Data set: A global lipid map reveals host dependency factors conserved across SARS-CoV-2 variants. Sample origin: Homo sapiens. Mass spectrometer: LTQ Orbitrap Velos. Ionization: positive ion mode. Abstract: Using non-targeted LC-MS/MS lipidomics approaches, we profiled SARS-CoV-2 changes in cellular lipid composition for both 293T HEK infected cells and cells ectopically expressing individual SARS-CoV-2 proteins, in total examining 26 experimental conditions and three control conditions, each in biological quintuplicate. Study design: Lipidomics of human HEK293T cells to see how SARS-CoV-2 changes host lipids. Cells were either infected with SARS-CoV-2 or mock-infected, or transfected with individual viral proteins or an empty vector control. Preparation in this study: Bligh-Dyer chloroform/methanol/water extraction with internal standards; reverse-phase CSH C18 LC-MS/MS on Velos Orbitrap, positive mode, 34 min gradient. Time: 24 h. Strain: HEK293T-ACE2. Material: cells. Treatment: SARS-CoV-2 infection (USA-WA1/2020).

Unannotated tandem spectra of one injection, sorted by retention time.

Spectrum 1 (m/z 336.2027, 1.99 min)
strong (>30%): 318.2408
medium (5-30%): 319.1298 301.1746 300.2156 290.1025 275.9980 222.1095 164.1181 137.1598 123.0268
weak (<5%): 277.0639 262.1887 260.1609 231.0405 179.1329 157.0320 139.0746 111.0798

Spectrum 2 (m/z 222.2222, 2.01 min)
strong (>30%): 222.2223
weak (<5%): 204.1389 204.1026 180.1749 180.1022

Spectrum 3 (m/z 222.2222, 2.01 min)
strong (>30%): 204.1844 180.2206
medium (5-30%): 205.2374 194.2101 165.2026 164.1556 163.1160 134.1257 123.1120 122.1456 111.0994
weak (<5%): 195.2506 152.1422 138.1194 134.8654 119.1310 112.0241 98.0421

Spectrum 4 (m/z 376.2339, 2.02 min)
strong (>30%): 358.2094 331.1556
medium (5-30%): 359.2352 348.3492 341.2080 340.2083 318.2943 316.2383 313.2066 302.1294 288.2119 262.1969 249.2930 246.0854 212.9141 203.1935 169.1385 164.2149

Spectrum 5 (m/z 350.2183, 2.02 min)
strong (>30%): 171.1206
medium (5-30%): 332.2250 332.1867 290.1764 218.1586 143.0894 135.0839 133.1039 115.0937
weak (<5%): 307.0450 291.8599 190.2143 177.1417 176.1073 128.9538 124.0841 123.1171 113.0604

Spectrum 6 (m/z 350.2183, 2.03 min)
strong (>30%): 333.2155 332.2842 218.1970 171.0663
medium (5-30%): 331.3939 322.3068 314.2585 306.1819 304.2476 290.1342 278.1153 276.2116 250.2870 209.0964 111.0796 99.1125
weak (<5%): 321.2883 115.0919

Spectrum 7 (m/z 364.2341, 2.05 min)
strong (>30%): 346.2307
medium (5-30%): 347.2184 345.3781 329.2117 328.2998 319.2012 318.3454 305.2464 304.1266 301.1640 290.2510 276.2186 251.1277 233.1427 169.0762 123.1218 115.0932 109.0542

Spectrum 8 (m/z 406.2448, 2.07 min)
strong (>30%): 388.2861
medium (5-30%): 389.1931 383.7185 375.3489 371.1195 370.0745 348.2239 346.2983 345.1396 343.0719 327.2881 325.1068 318.2228 276.0675 191.1480 155.1283 123.0046 103.1016

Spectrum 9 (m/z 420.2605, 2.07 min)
strong (>30%): 411.7405 403.3180 402.3801
medium (5-30%): 408.8917 389.3041 385.3222 384.4379 375.3130 374.4610 360.3776 357.2312 351.7614 346.0428 332.3370 290.1585 230.1610 179.1530 109.0855

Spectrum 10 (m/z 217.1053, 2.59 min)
strong (>30%): 199.1755 173.0620 128.0202
medium (5-30%): 200.1152 189.1829 154.9638 154.0452 143.1035 136.9662 111.8726 81.1127

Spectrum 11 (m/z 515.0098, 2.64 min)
strong (>30%): 268.9996 186.9962
medium (5-30%): 104.9927

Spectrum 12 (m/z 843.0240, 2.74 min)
strong (>30%): 760.9558 678.8439 514.9028
medium (5-30%): 760.3215 596.9022
weak (<5%): 759.2904 679.5403 677.0450 432.8759

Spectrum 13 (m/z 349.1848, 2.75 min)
strong (>30%): 340.2950 288.2050
medium (5-30%): 331.2454 317.2037 313.2654 305.1941 303.1626 291.2307 289.1884 287.1660 267.0522 261.1344 247.2329 243.2747 219.9367 217.0890
weak (<5%): 259.1150 168.8244

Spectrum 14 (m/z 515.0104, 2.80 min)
strong (>30%): 269.0000 186.9965
medium (5-30%): 104.9928
weak (<5%): 187.0213

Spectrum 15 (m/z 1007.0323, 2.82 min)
strong (>30%): 842.9960 842.0852
medium (5-30%): 924.9838 924.3232 760.9817 678.9512
weak (<5%): 923.1448 840.2933 759.9915 677.8132 596.9419 514.9368

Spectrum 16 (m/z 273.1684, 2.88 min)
strong (>30%): 255.2195 213.0943 212.1129 207.1836 191.0612
medium (5-30%): 256.2626 245.1334 237.2515 231.2156 229.1270 227.0960 215.1495 198.1351 187.0030 179.1565 172.0842 161.0754 137.0726

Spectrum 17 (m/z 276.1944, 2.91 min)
strong (>30%): 259.1167 258.0814 218.1171
medium (5-30%): 261.2493 241.0464 232.1512 216.2304 203.0756 200.8016 193.9955 171.2219 169.0460 163.1258 160.0530 155.1756 136.1665 123.1036
weak (<5%): 176.0799

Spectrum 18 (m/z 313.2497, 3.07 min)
strong (>30%): 268.1771 252.1646
medium (5-30%): 295.2070
weak (<5%): 285.1877 277.0926 267.2949 253.0577 250.1650 124.0600

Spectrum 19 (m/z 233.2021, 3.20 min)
strong (>30%): 215.0719 191.2327 151.1388
medium (5-30%): 216.1490 205.2452 189.1562 187.1912 177.1193 175.1213 173.1699 171.2174 170.2023 145.1213 137.1161 135.1192 125.0401 108.0561 107.1113

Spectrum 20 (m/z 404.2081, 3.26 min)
strong (>30%): 387.1898 386.3128 343.2538 341.1088
medium (5-30%): 372.1754 369.2909 368.4313 359.2801 346.2948 344.2588 342.0699 325.2375 323.1573 315.2451 305.0886 301.2761 286.1075 168.9867

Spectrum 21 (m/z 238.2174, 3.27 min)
strong (>30%): 221.1506 220.2168 178.1059
medium (5-30%): 209.8556 206.2137 196.1227 195.1354 194.0492 193.0339 192.2174 181.1933 180.1820 179.1479 168.1820 165.0425 139.0412 133.0480 114.1261

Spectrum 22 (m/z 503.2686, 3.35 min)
strong (>30%): 486.3114 485.3267 316.9134
medium (5-30%): 475.2643 468.1880 457.3112 448.2319 445.1574 443.2188 429.2842 415.2556 398.3139 384.3559 372.3351 371.2443 344.2785 332.3246 277.1867

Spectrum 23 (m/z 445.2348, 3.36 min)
strong (>30%): 429.1385 428.3796 427.1071 384.4284 333.1275 313.0703 295.1540 255.1367
medium (5-30%): 389.2318 371.1913 345.1265 343.3112 317.2135 296.3647 289.3621 217.1513 211.1328 154.9677

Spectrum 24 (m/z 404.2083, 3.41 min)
strong (>30%): 387.2971 386.3399 341.1589
medium (5-30%): 385.3554 376.0732 369.1596 362.9443 359.2850 344.3657 343.3342 342.2206 323.1317 316.3902 301.2465 259.0473 177.1488 169.0094 123.0732

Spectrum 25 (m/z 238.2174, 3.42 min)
strong (>30%): 221.1233 220.0884 178.1117
medium (5-30%): 210.0876 206.0843 197.0419 196.1805 182.1334 181.1588 180.0390 179.1786 177.1740 168.2000 150.0586 138.1254 136.1257 110.0939 104.1330

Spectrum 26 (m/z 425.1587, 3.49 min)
strong (>30%): 407.2609 365.3082
medium (5-30%): 408.2372 406.4240 389.4032 379.2044 367.1633 364.2982 347.2323 343.2527 337.1949 326.1770 325.2065 319.3054 305.1017 295.1299 293.2434 193.1129

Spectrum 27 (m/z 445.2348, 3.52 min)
strong (>30%): 427.2520 401.2516 345.2161 255.1804 217.1243
medium (5-30%): 429.0945 428.4687 410.2715 389.1786 383.1099 341.2641 329.2113 325.2523 317.1660 313.2304 211.1120 173.0018 155.1234

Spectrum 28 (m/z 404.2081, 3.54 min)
strong (>30%): 343.2401
medium (5-30%): 395.3145 365.9354 327.9150 324.1683 287.1978 274.8126 234.1104 190.9219 172.8873 159.8839 156.2030 121.0083 109.0657

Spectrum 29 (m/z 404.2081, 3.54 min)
strong (>30%): 387.1951
medium (5-30%): 386.3114 385.2938 368.4026 363.2192 359.2789 345.9933 344.0593 343.3608 342.2596 341.2214 323.1995 301.1645 300.3047 275.0930 268.0583 154.9911
weak (<5%): 181.1830

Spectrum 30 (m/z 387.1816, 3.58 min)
strong (>30%): 105.0870
medium (5-30%): 281.0542 265.0707 263.0399 127.0015 119.0296
weak (<5%): 369.0835 245.1351 233.1469 203.1788 145.0498 137.0582 109.1283 103.1423 97.1145

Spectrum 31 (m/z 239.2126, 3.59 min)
strong (>30%): 222.2158 221.1937 157.1940 135.0899 133.0803
medium (5-30%): 203.2600 196.0724 193.2047 183.1586 180.2137 179.2062 177.2169 175.1433 165.1901 155.1457 153.1864 151.1194 123.0439

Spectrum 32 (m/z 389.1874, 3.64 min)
strong (>30%): 106.0542 105.0520
medium (5-30%): 371.2275 283.0750 282.0936 267.1206 265.0754 264.1317 127.9361 126.9688 118.9808 107.0311
weak (<5%): 281.1219 266.0647 235.1095 234.0165 129.0312 120.0316

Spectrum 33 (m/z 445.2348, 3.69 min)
strong (>30%): 401.1991 345.1431 255.1894 217.0143 173.1307 155.0015
medium (5-30%): 429.2075 428.4325 427.2838 400.3123 384.2357 383.4639 327.0938 309.2177 229.1422 211.0998 128.8787 111.0141

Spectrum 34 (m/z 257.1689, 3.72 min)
strong (>30%): 240.1818 239.2336 175.1534
medium (5-30%): 221.1832 215.1875 214.2578 213.2013 210.1530 199.1204 195.1998 182.0803 169.1476 165.0746 136.9503 123.9797 115.1103 110.0833 92.9729

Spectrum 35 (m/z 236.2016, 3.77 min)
strong (>30%): 218.1615 104.0316
medium (5-30%): 219.2267 208.1898 201.0651 200.1201 194.1240 190.1855 180.1025 178.0626 176.1693 170.9064 170.0643 159.1926 152.1463 125.1265 123.1043 122.1305

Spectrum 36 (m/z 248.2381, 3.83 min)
strong (>30%): 156.1816
medium (5-30%): 230.0744 206.0197 202.1364 154.1641
weak (<5%): 220.1440 192.1729 190.1240 189.1730 188.1573 187.2028 178.2041 166.1990 152.1483 149.0901 138.0230 137.0402 107.0904

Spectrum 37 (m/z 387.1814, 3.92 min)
strong (>30%): 105.0453
medium (5-30%): 369.2567 326.1738 281.0721 265.0541 262.9908 233.0609 126.9889 119.0240
weak (<5%): 341.0804 284.1611 255.1799 245.0051 145.0135 137.1196 109.0680 103.0594 97.0421

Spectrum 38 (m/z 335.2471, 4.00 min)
strong (>30%): 274.1942 238.2174
medium (5-30%): 335.2476
weak (<5%): 299.2701

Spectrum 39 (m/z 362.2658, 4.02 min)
strong (>30%): 301.2184 299.2329 245.1686 231.1878 216.1648
medium (5-30%): 345.2295 344.3055 343.3669 300.3490 202.1445 173.1301
weak (<5%): 326.4049 317.1809 312.8329 259.2346 238.2030 160.1192 119.1339

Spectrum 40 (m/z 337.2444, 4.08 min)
strong (>30%): 337.2444 276.1912 238.2174
weak (<5%): 299.2705 275.1974 240.2243

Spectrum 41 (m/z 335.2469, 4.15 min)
strong (>30%): 335.2475 274.1943 238.2175
medium (5-30%): 299.2704

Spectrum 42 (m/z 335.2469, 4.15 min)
strong (>30%): 274.2066
medium (5-30%): 299.2551 238.2470
weak (<5%): 317.3615

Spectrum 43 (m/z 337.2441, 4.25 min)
strong (>30%): 276.1913 238.2175
medium (5-30%): 337.2445 299.2705
weak (<5%): 319.2664 275.1984 240.2242 239.2214

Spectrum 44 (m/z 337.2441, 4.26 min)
strong (>30%): 276.1345
medium (5-30%): 319.2062 299.2021 275.2792 238.1661
weak (<5%): 301.3289 277.2290 274.1896 253.1143 239.1566 133.1103 103.0493

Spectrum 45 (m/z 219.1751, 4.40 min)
strong (>30%): 203.1670 201.1860 177.1927 161.1315 159.1480
medium (5-30%): 175.1690 173.1191 147.1389 123.1478 121.1547
weak (<5%): 189.2085 149.8389 135.1115 133.0867 131.0944 118.9769 110.9930 83.1015

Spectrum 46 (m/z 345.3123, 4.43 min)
strong (>30%): 327.2503 284.2446
medium (5-30%): 119.0739
weak (<5%): 266.2548 102.1308

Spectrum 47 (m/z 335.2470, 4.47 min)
strong (>30%): 274.1942 238.2174
medium (5-30%): 335.2475 299.2704

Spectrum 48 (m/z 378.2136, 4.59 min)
strong (>30%): 373.1367 360.2919 355.1252 337.1376 317.2074 213.9703 196.1354 195.9590 123.0805 101.0595 99.0437 97.0648
medium (5-30%): 360.2568 254.8261 252.0708 224.0302 194.0016 146.1912

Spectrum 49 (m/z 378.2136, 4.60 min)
strong (>30%): 360.2287 337.1219
medium (5-30%): 361.2240 342.1590 334.3443 333.1974 332.2733 321.2362 320.3107 319.1122 318.2152 315.0492 290.1908 196.1129 183.1412 141.0485 123.0297 97.0996

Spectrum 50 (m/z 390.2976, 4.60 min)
strong (>30%): 329.2248 327.2612 315.2848 300.1833
medium (5-30%): 372.1896 301.2566 286.2625 283.2504 266.2369 160.0832 157.0678 144.0435
weak (<5%): 373.2145 285.3361 271.2966 269.1699 226.2148 172.9536

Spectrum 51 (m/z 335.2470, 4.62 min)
strong (>30%): 274.1945
medium (5-30%): 335.2480 299.2708 238.2177

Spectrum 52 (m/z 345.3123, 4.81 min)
strong (>30%): 327.2542 284.2620 119.1003
medium (5-30%): 102.0966
weak (<5%): 327.9013 266.2510 241.2588

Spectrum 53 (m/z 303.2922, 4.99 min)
strong (>30%): 242.2397
medium (5-30%): 303.2925 241.2368 240.2334

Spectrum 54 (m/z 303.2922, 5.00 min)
strong (>30%): 242.2324 241.2394
medium (5-30%): 240.2822

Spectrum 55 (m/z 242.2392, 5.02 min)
strong (>30%): 184.1573
medium (5-30%): 212.2041 183.2084 166.1627
weak (<5%): 223.2841 214.0410 185.0839 170.1122 124.1503 114.0287 112.9120 109.0378 58.0869

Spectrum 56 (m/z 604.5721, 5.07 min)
strong (>30%): 587.3699 547.5204 546.8784 525.5799 512.0853 511.0302
medium (5-30%): 595.6876 586.4484 557.8347 553.8008 551.7731 541.5803 537.8461 533.0720 517.4542 502.7475 322.3942 273.1885

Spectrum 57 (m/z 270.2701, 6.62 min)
strong (>30%): 212.2237
medium (5-30%): 241.1130 211.1358 109.0135
weak (<5%): 193.1483 184.1763 137.1099 86.9570 69.1021

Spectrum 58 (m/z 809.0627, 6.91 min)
strong (>30%): 701.7622
medium (5-30%): 702.4258 700.8306 693.0886 251.8421
weak (<5%): 703.2191 694.0925 679.6897 658.1410 649.4846 604.5696 591.6237 538.6294 397.3651 353.0550 309.1932 265.1127 177.0961

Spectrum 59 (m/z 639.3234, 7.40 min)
strong (>30%): 611.3101
medium (5-30%): 621.3192 583.2912 369.1519 339.1279
weak (<5%): 611.9963 595.3464 555.3218 527.2186 433.0946 387.1804

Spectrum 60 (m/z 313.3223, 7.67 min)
strong (>30%): 313.3227 268.2646

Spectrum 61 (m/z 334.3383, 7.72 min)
strong (>30%): 241.2518 240.2572
medium (5-30%): 92.1284 91.0921

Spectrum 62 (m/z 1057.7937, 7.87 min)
strong (>30%): 529.4021 184.0744 104.1075
medium (5-30%): 511.3915
weak (<5%): 543.4183 530.4055 528.3965 346.3357 258.1116 125.0005

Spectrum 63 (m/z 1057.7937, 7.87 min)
strong (>30%): 529.4344
medium (5-30%): 632.5358 543.4064 528.6133 511.3759
weak (<5%): 633.1935 631.9293 530.3683

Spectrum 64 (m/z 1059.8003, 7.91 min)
strong (>30%): 531.4070 530.4043 529.4010 184.0740 104.1073
medium (5-30%): 513.3967 512.3939 511.3906 186.0783 185.0776 105.1105
weak (<5%): 544.4218 347.3367 346.3332 258.1116 125.0003

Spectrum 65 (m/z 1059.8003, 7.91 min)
strong (>30%): 531.4077 530.4351 529.4521
medium (5-30%): 634.5200 633.5302 632.5317 544.4435 543.4302 513.4349 512.4218 511.4438
weak (<5%): 1000.7352 631.6915 545.4633 528.5146

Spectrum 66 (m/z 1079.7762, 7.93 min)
strong (>30%): 551.3833 492.3097 104.1074
weak (<5%): 550.3860 493.3128 491.3012 346.3353 146.9822

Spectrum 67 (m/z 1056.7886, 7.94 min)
strong (>30%): 529.4012 528.3950 184.0741 104.1074
medium (5-30%): 511.3908 510.3845
weak (<5%): 542.4101 346.3338 345.3285 258.1110 125.0003

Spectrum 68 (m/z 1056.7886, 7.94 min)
strong (>30%): 529.3878 528.4334
medium (5-30%): 632.5013 631.5209 543.4412 542.4391 527.7330 511.4130 510.3777
weak (<5%): 997.8649 630.4642 530.3804

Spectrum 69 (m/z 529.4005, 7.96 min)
strong (>30%): 184.0741 104.1073
medium (5-30%): 512.3940 185.0776 105.1106
weak (<5%): 347.3380 258.1121

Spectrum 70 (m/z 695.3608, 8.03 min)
strong (>30%): 677.5461 656.8528 184.0553
medium (5-30%): 676.5573 665.3790 659.6311 654.3026 649.6759 639.1890 637.3927 635.5704 621.4572 583.4470 579.5770 565.4448 519.5115 495.3179 449.4015

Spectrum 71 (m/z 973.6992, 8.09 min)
strong (>30%): 487.3784
medium (5-30%): 469.3705 346.3507
weak (<5%): 488.4709 486.1463 468.4954 426.3747

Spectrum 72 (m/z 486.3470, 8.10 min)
strong (>30%): 468.2937 345.3489
medium (5-30%): 469.4197 346.3270
weak (<5%): 466.7244 441.4057 426.3433 425.3450 389.4683

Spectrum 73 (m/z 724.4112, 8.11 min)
strong (>30%): 525.1648 184.0739
medium (5-30%): 710.2790 654.8339 626.2402 581.2594 560.8851 480.8052 466.1745 242.7990 197.2355 196.9885 176.8674 164.8575 154.8072 133.0871 94.1219

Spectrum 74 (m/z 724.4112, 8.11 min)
strong (>30%): 706.4984 705.5294
medium (5-30%): 707.5258 690.4547 675.3258 664.5426 663.5770 637.4275 575.5524 533.4695 488.3919 476.4437 457.5143 455.4728 414.6813 287.1463 185.1792 184.1187
